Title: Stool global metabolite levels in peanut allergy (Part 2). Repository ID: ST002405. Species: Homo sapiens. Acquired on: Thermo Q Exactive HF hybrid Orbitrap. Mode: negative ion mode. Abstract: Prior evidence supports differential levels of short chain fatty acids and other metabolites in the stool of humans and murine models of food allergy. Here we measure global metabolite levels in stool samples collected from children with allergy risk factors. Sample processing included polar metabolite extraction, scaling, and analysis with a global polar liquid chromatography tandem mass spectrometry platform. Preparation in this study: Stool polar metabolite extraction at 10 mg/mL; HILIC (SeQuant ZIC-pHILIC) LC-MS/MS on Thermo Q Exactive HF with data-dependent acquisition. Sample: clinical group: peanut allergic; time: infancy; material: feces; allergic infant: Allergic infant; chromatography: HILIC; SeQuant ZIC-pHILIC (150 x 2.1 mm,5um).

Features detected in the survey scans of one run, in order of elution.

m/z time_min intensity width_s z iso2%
451.1459 5.81 5.4e4 23 - -
267.0606 5.81 4.9e4 18 - -
181.0710 5.81 4.9e4 10 - -
350.1091 5.81 4.8e4 22 - -
96.9764 5.81 4.6e4 16 - -
151.0119 5.81 4.6e4 10 - -
93.0335 5.84 3.8e5 22 - -
225.0275 5.84 3.8e5 22 - -
311.0747 5.84 3.2e5 39 1 -
263.0957 5.84 2.5e5 43 - -
186.0555 5.84 2.2e5 22 - -
292.9810 5.84 1.3e5 24 - -
301.0924 5.84 1.0e5 29 - -
216.0592 5.84 1.0e5 36 - -
213.0765 5.84 9.6e4 37 - -
182.0453 5.84 9.2e4 24 - -
101.0233 5.84 8.9e4 27 - -
536.3222 5.84 8.6e4 21 - -
185.0449 5.84 8.4e4 42 - -
229.0351 5.84 8.4e4 19 - -
377.1261 5.84 7.6e4 19 - -
343.0847 5.84 7.5e4 13 - -
229.0807 5.84 7.4e4 16 - -
201.0876 5.84 7.3e4 15 - -
554.1404 5.84 7.0e4 24 - -
114.0551 5.84 6.8e4 16 - -
85.0283 5.84 5.7e4 29 - -
434.2415 5.84 5.7e4 7 - -
199.1698 5.84 5.3e4 46 - -
90.9702 5.84 4.9e4 8 - -
131.0434 5.86 1.7e5 26 - -
325.0070 5.86 1.6e5 24 - -
289.1801 5.86 1.5e5 16 - -
417.1582 5.86 1.2e5 27 - -
323.0982 5.86 1.1e5 18 - -
115.0755 5.86 1.1e5 29 - -
325.0721 5.86 1.1e5 24 - -
125.0347 5.86 9.4e4 23 - -
236.1067 5.86 7.1e4 17 - -
358.1985 5.86 7.0e4 27 - -
